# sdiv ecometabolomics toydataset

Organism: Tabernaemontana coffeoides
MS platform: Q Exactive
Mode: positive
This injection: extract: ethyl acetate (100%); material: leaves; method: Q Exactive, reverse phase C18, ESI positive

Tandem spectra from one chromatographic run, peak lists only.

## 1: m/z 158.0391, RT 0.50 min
63.9986: 5, 76.9990: 4, 79.0220: 100, 80.0212: 23, 80.0254: 63, 86.0042: 9, 107.0004: 30, 116.0056: 75
117.0032: 9, 125.0108: 6

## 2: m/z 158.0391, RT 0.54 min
63.9987: 4, 76.9990: 4, 79.0220: 100, 80.0212: 20, 80.0253: 66, 86.0043: 8, 107.0004: 30, 116.0056: 72
117.0032: 8, 125.0108: 6

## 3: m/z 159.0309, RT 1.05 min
55.9353: 8, 63.9987: 4, 65.9945: 3, 79.0220: 100, 81.0178: 97, 107.0004: 12, 107.9980: 3, 116.0056: 27
117.0033: 8, 118.0018: 4, 128.9509: 9, 135.9455: 3, 146.9614: 3

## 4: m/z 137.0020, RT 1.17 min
56.9659: 3, 67.9939: 4, 76.9992: 21, 79.0222: 4, 86.0045: 39, 95.0097: 9, 97.9952: 4, 107.0007: 52
108.9956: 4, 116.0059: 100, 125.0111: 7

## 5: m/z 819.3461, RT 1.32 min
137.0838: 17, 218.0814: 4, 219.0889: 3, 220.0974: 7, 261.1239: 8, 263.1031: 12, 359.1603: 29, 443.1816: 5
461.1922: 100

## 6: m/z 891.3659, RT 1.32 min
192.0661: 4, 218.0817: 5, 219.0893: 4, 220.0972: 8, 261.1237: 8, 263.1030: 18, 431.1815: 13, 443.1821: 8
461.1922: 100

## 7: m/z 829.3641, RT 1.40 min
185.1068: 8, 197.1072: 5, 326.1630: 9, 341.1858: 10, 367.1646: 4, 369.1812: 5, 385.1752: 83, 415.1855: 4
427.1853: 12, 445.1964: 100

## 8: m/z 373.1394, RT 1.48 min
83.0498: 8, 94.0654: 3, 96.0809: 4, 142.0860: 3, 152.0703: 4, 158.0603: 7, 160.0755: 5, 162.0549: 12
162.0913: 32, 170.0811: 15, 172.0752: 4, 188.0706: 50, 190.0862: 64, 198.0761: 5, 199.0853: 3, 217.0972: 26
250.0850: 4, 271.1426: 3, 281.1294: 5, 282.1112: 10, 317.1490: 9, 327.1332: 8, 345.1452: 3, 355.1273: 11
355.1657: 2, 373.1375: 100

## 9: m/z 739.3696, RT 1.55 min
60.0454: 3, 130.0652: 7, 180.1016: 7, 234.1288: 3, 236.0704: 3, 248.1066: 10, 250.1237: 6, 262.1236: 13
280.1333: 6, 290.1181: 11, 294.1490: 7, 322.1426: 12, 324.1607: 6, 369.1812: 100, 371.1968: 85

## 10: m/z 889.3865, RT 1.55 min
216.1023: 5, 230.1050: 5, 245.1286: 14, 257.1286: 18, 340.1783: 7, 427.1866: 7, 445.1971: 100

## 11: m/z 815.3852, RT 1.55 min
216.1022: 3, 230.1051: 4, 245.1286: 13, 257.1285: 15, 340.1784: 5, 427.1872: 7, 445.1970: 100, 446.2000: 5
447.2029: 3

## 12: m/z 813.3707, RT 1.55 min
216.1025: 5, 230.1052: 5, 245.1287: 15, 257.1287: 17, 340.1787: 6, 369.1802: 8, 427.1863: 7, 445.1971: 100

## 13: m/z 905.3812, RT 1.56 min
138.0918: 7, 197.1049: 17, 219.0893: 3, 220.0973: 4, 232.0967: 4, 245.1283: 3, 259.1081: 4, 261.1238: 15
385.1764: 7, 402.1781: 12, 445.1963: 15, 461.1923: 100

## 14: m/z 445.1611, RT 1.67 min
109.0653: 5, 124.0761: 22, 152.1078: 5, 160.0763: 5, 166.0868: 14, 174.0560: 5, 174.0918: 34, 188.0712: 5
190.0873: 8, 194.0817: 11, 202.0865: 5, 204.1030: 15, 206.0816: 50, 212.0924: 57, 216.1027: 12, 218.0825: 18
220.0978: 9, 229.0981: 28, 230.1050: 22, 245.0924: 12, 245.1286: 33, 257.1288: 41, 273.0880: 8, 326.1653: 5
339.1725: 5, 340.1793: 10, 341.1861: 5, 353.1495: 9, 367.1671: 11, 381.1437: 7, 399.1556: 39, 400.1410: 5
427.1460: 37, 427.1877: 74, 428.1952: 11, 445.1559: 100

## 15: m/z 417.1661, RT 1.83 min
67.0552: 4, 81.0706: 10, 109.0653: 55, 121.0652: 11, 124.0759: 13, 137.0598: 7, 138.0917: 9, 139.0755: 12
166.0867: 10, 184.0966: 23, 192.0651: 4, 196.0973: 11, 206.0812: 23, 212.0579: 11, 230.0692: 11, 245.0922: 67
247.1089: 3, 248.0918: 4, 261.0867: 33, 263.1014: 4, 273.0870: 42, 275.1029: 8, 329.1468: 3, 355.1667: 4
369.1428: 3, 371.1618: 13, 381.1451: 12, 399.1547: 100, 417.1609: 71

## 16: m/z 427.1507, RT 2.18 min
68.0922: 2, 72.0850: 2, 73.9558: 2, 124.0762: 23, 154.9877: 2, 160.0761: 2, 176.0702: 2, 188.0695: 3
190.0853: 4, 204.1005: 3, 216.1012: 13, 217.0962: 3, 218.1172: 2, 229.0963: 2, 230.0800: 9, 245.0906: 2
245.1262: 3, 268.0930: 2, 281.3375: 2, 298.7075: 2, 325.1529: 3, 339.1295: 2, 353.1099: 3, 355.1670: 12
367.1637: 3, 377.9149: 2, 377.9561: 6, 381.1410: 8, 383.1581: 13, 399.1511: 9, 409.1345: 8, 424.8401: 2
427.1462: 100

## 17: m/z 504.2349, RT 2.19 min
153.0550: 18, 206.0815: 9, 218.0817: 16, 220.0975: 6, 226.1077: 20, 245.0918: 6, 273.0871: 8, 297.1599: 3
353.1510: 6, 431.1807: 3, 459.1763: 100

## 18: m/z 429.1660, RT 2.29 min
95.0493: 2, 109.0647: 2, 131.0851: 2, 158.0598: 2, 160.0749: 3, 162.0539: 8, 173.0828: 2, 180.0649: 2
187.1527: 2, 188.0704: 20, 190.0862: 24, 204.0645: 9, 204.1021: 17, 212.1064: 2, 215.0811: 2, 218.0804: 3
224.1079: 2, 226.1064: 3, 231.0765: 3, 242.1156: 2, 246.0754: 2, 270.1102: 2, 280.0949: 2, 298.1064: 3
299.1373: 2, 312.1212: 2, 327.1311: 9, 341.1494: 3, 358.1239: 2, 369.1446: 5, 377.9620: 5, 378.0056: 5
383.1596: 2, 397.1425: 2, 411.1533: 12, 429.1623: 100

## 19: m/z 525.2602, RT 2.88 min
248.1436: 100, 259.1245: 4, 261.1386: 5, 277.1336: 11, 307.1571: 62, 337.1550: 29, 377.9976: 3, 525.2590: 28

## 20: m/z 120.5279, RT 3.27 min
61.0116: 4, 63.9987: 12, 76.9991: 15, 79.0220: 100, 86.0043: 45, 95.0095: 10

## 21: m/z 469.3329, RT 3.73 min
67.0552: 34, 69.0709: 19, 79.0551: 14, 81.0709: 41, 83.0498: 12, 93.0708: 44, 95.0864: 56, 105.0707: 16
107.0864: 69, 109.1020: 100, 119.0860: 47, 121.1017: 64, 123.1176: 18, 131.0860: 13, 133.1018: 36, 135.1177: 36
137.0965: 20, 145.1018: 17, 147.1172: 45, 149.0967: 15, 149.1337: 17, 159.1175: 32, 161.1332: 20, 163.1126: 12
169.1020: 11, 173.1337: 19, 175.1488: 18, 185.1334: 13, 187.1491: 17, 189.1646: 13, 201.1651: 12, 377.9390: 25
377.9810: 20, 423.3327: 14, 433.3103: 11, 451.3230: 66

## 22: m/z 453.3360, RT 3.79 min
55.0552: 12, 69.0707: 49, 81.0706: 65, 91.0548: 12, 93.0704: 23, 95.0861: 100, 105.0702: 25, 107.0860: 69
109.1015: 81, 119.0858: 56, 121.1015: 54, 123.1171: 39, 131.0859: 39, 133.1012: 57, 135.1172: 22, 143.0856: 12
145.1015: 51, 147.1168: 53, 157.1011: 21, 159.1169: 22, 161.0957: 14, 161.1326: 24, 169.1011: 12, 171.1164: 16
173.1321: 22, 175.1485: 69, 183.1165: 14, 187.1480: 15, 189.1645: 45, 193.1586: 18, 201.1637: 25, 253.1937: 13
377.9425: 45, 377.9851: 22, 407.3316: 42, 435.3304: 93

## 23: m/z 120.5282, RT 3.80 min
61.0118: 5, 63.9988: 12, 76.9993: 10, 79.0222: 100, 86.0045: 29, 95.0097: 8

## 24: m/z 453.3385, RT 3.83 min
67.0553: 13, 69.0709: 15, 81.0710: 25, 93.0708: 17, 95.0865: 30, 105.0708: 13, 107.0866: 28, 109.1021: 41
119.0864: 25, 121.1019: 19, 123.1178: 6, 125.0969: 9, 131.0861: 6, 133.1019: 25, 135.1174: 13, 145.1017: 19
147.1172: 17, 149.0966: 5, 157.1019: 13, 159.1176: 18, 161.0970: 5, 161.1331: 11, 171.1172: 16, 173.1335: 14
175.1125: 5, 175.1496: 17, 187.1488: 6, 189.1640: 5, 199.1490: 11, 201.1651: 10, 207.1751: 5, 227.1819: 5
407.3343: 9, 417.3174: 5, 435.3298: 25, 453.3436: 100

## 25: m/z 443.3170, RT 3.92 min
69.0709: 10, 71.0502: 24, 81.0708: 22, 93.0708: 32, 95.0864: 27, 105.0707: 27, 107.0866: 35, 109.1020: 10
119.0866: 38, 121.1021: 28, 123.1174: 8, 131.0863: 12, 133.1017: 29, 135.1174: 8, 145.1022: 19, 147.1176: 35
149.1334: 9, 157.1020: 22, 159.1175: 33, 161.1333: 10, 163.1131: 10, 165.1280: 27, 169.1026: 10, 173.0974: 8
173.1337: 12, 175.1119: 9, 177.1284: 20, 183.1175: 8, 187.1132: 9, 205.1237: 22, 243.1767: 20, 261.1855: 28
377.9725: 12, 407.2968: 42, 425.3065: 100, 443.3123: 55

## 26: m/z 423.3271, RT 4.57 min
67.0556: 9, 69.0712: 20, 81.0712: 27, 93.0710: 16, 95.0867: 34, 105.0710: 17, 107.0866: 34, 109.1023: 38
119.0869: 28, 121.1023: 27, 123.1179: 12, 131.0865: 11, 133.1020: 20, 135.1178: 22, 145.1025: 22, 147.1177: 19
149.1336: 14, 157.1024: 13, 159.1184: 22, 161.1332: 23, 163.1492: 14, 171.1183: 11, 173.1338: 13, 175.1495: 14
185.1339: 11, 187.1497: 12, 189.1649: 32, 201.1661: 17, 203.1805: 9, 213.1656: 10, 215.1449: 10, 215.1813: 10
267.1759: 11, 271.2075: 9, 405.3132: 27, 423.3221: 100

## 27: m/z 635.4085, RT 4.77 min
68.0960: 3, 91.9792: 5, 123.0558: 4, 160.8617: 4, 219.8513: 5, 228.7954: 4, 248.1442: 100, 248.1676: 6
277.1356: 9, 307.1574: 59, 307.7867: 4, 321.1625: 5, 337.1573: 32, 455.8828: 4

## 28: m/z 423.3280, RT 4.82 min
69.0346: 45, 69.0710: 31, 81.0710: 58, 83.0865: 27, 93.0709: 42, 95.0866: 100, 97.0658: 16, 105.0707: 44
107.0864: 71, 109.1022: 86, 119.0864: 70, 121.1019: 74, 123.1175: 36, 125.0968: 62, 131.0861: 15, 133.1015: 56
135.1178: 55, 143.0862: 17, 145.1021: 40, 147.1177: 57, 149.1333: 35, 157.1020: 31, 159.1172: 59, 161.0966: 16
161.1336: 51, 163.1488: 36, 173.1331: 43, 175.1490: 38, 187.1494: 32, 189.1286: 44, 189.1648: 29, 203.1804: 27
215.1808: 38, 377.9558: 15, 377.9960: 15, 405.3108: 60

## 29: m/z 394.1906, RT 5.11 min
116.9849: 5, 128.9852: 4, 131.0008: 25, 143.0009: 9, 145.0162: 8, 155.0004: 4, 157.0163: 4, 167.0375: 23
169.0538: 4, 170.9958: 18, 173.0118: 8, 174.9910: 43, 183.0327: 6, 185.0110: 7, 187.0281: 5, 189.0064: 100
201.0431: 15, 209.0475: 5, 213.0437: 15, 353.1648: 24, 371.1743: 100, 389.1859: 4, 394.1923: 4

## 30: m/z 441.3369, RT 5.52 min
67.0552: 12, 69.0709: 22, 81.0708: 32, 83.0500: 12, 83.0863: 9, 93.0708: 26, 95.0864: 48, 105.0706: 18
107.0862: 38, 109.1018: 36, 119.0860: 28, 121.1019: 33, 123.1173: 23, 131.0861: 11, 133.1015: 29, 135.1172: 28
137.1324: 14, 143.0859: 9, 145.1016: 28, 147.1175: 27, 149.1335: 12, 157.1017: 12, 159.1174: 24, 161.1328: 18
163.1487: 11, 171.1174: 10, 173.1326: 21, 175.1489: 12, 187.1485: 17, 189.1639: 14, 191.1800: 17, 201.1639: 11
381.2803: 14, 405.3166: 10, 423.3201: 30, 441.3309: 100

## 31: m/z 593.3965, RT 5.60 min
248.1443: 100, 261.1392: 5, 277.1346: 12, 307.1577: 69, 309.1610: 4, 337.1556: 39, 593.3971: 20

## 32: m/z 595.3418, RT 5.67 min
109.9905: 3, 154.9624: 4, 245.0475: 13, 245.0839: 4, 259.0647: 5, 261.0788: 22, 262.0876: 24, 273.0911: 4
279.0933: 4, 280.0984: 33, 281.1063: 13, 290.0924: 6, 294.0771: 61, 313.1468: 5, 377.9265: 6, 377.9654: 4
386.3409: 4, 418.1827: 4, 449.2369: 24, 450.2447: 6, 451.2504: 17, 463.2503: 6, 465.2693: 54, 467.2844: 100
485.2934: 5, 487.3083: 26, 491.2613: 4, 493.2743: 4, 496.2516: 4, 508.3153: 6, 510.3268: 86, 511.2757: 5
531.2991: 50, 543.0555: 4, 554.3176: 6, 595.3407: 58

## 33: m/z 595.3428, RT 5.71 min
245.0484: 21, 245.0837: 11, 259.0643: 6, 260.0355: 5, 261.0794: 23, 262.0876: 17, 263.0963: 7, 271.0753: 9
280.0979: 25, 281.1054: 8, 294.0775: 50, 432.1972: 6, 436.2286: 5, 447.2149: 4, 449.2367: 39, 450.2458: 6
451.2521: 19, 465.2712: 27, 467.2845: 100, 469.2632: 5, 487.3103: 15, 494.2964: 12, 508.3118: 5, 510.3269: 98
531.2992: 12, 595.3419: 43

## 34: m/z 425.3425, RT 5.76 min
67.0549: 4, 69.0706: 5, 81.0706: 22, 93.0705: 5, 95.0860: 31, 97.1019: 4, 105.0703: 12, 107.0859: 16
109.1017: 23, 119.0858: 15, 121.1014: 16, 123.1172: 6, 131.0856: 6, 133.1013: 13, 135.1167: 22, 143.0853: 5
145.1015: 5, 147.1169: 13, 149.1324: 12, 157.1010: 4, 159.1169: 12, 161.1323: 4, 163.1484: 5, 171.1165: 5
173.1323: 4, 175.1481: 7, 177.1648: 3, 183.1171: 4, 185.1323: 23, 189.1637: 17, 203.1435: 43, 203.1799: 4
207.1742: 24, 215.1793: 4, 407.3255: 19, 425.3396: 100

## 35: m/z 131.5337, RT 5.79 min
78.9997: 6, 88.0050: 100, 97.0102: 41, 115.9645: 14, 116.9725: 5

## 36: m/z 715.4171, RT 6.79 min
72.0452: 5, 95.0500: 5, 107.0500: 5, 109.0656: 4, 122.0605: 12, 134.0604: 6, 135.0445: 4, 136.0757: 4
138.0555: 5, 182.0815: 6, 187.0634: 3, 190.0863: 6, 204.0652: 3, 204.1028: 4, 218.0817: 27, 232.0982: 5
242.1029: 23, 246.0752: 3, 258.0980: 32, 268.0972: 4, 270.0759: 4, 274.1065: 6, 296.0927: 14, 312.0871: 4
327.1099: 13, 328.1180: 5, 370.1273: 22, 377.9077: 5, 377.9496: 12, 388.1392: 3, 413.1702: 11, 430.6705: 4
441.1662: 29, 459.1767: 100, 496.3289: 5, 565.1174: 3

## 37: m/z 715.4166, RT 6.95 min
94.0657: 6, 140.0706: 9, 141.0545: 12, 192.0653: 8, 206.0810: 11, 224.0921: 12, 242.1025: 100, 377.9702: 5
423.1538: 6, 459.1753: 6, 715.4141: 11

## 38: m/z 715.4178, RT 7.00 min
81.0705: 3, 109.0656: 5, 122.0604: 5, 135.0445: 14, 136.0763: 4, 137.0601: 9, 164.0705: 3, 179.0704: 19
182.0819: 17, 184.0730: 3, 190.0862: 3, 192.0661: 40, 206.0818: 20, 218.0821: 9, 220.0975: 4, 224.0923: 4
226.1078: 9, 233.0931: 5, 242.1028: 100, 245.0934: 4, 247.1077: 4, 259.1084: 4, 277.1184: 9, 377.9375: 6
377.9794: 5, 441.1668: 3, 459.1768: 4, 715.4160: 86

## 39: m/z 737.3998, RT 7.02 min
67.8917: 4, 85.1164: 5, 164.0828: 4, 192.0661: 6, 194.1723: 4, 211.2395: 4, 228.0640: 5, 256.0583: 31
306.2454: 4, 377.9189: 8, 377.9604: 9, 378.0023: 4, 393.3380: 4, 481.1599: 5, 584.0165: 4, 737.3982: 100

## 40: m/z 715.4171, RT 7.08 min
81.0707: 3, 109.0652: 4, 135.0446: 4, 136.0764: 4, 137.0595: 4, 165.0548: 3, 179.0707: 19, 182.0815: 9
184.0739: 12, 192.0654: 28, 206.0816: 20, 218.0812: 5, 224.0921: 8, 226.1080: 9, 233.0913: 4, 242.1022: 91
247.1074: 3, 248.0904: 4, 257.0916: 4, 259.1078: 4, 277.1190: 11, 441.1665: 5, 459.1736: 8, 715.4132: 100
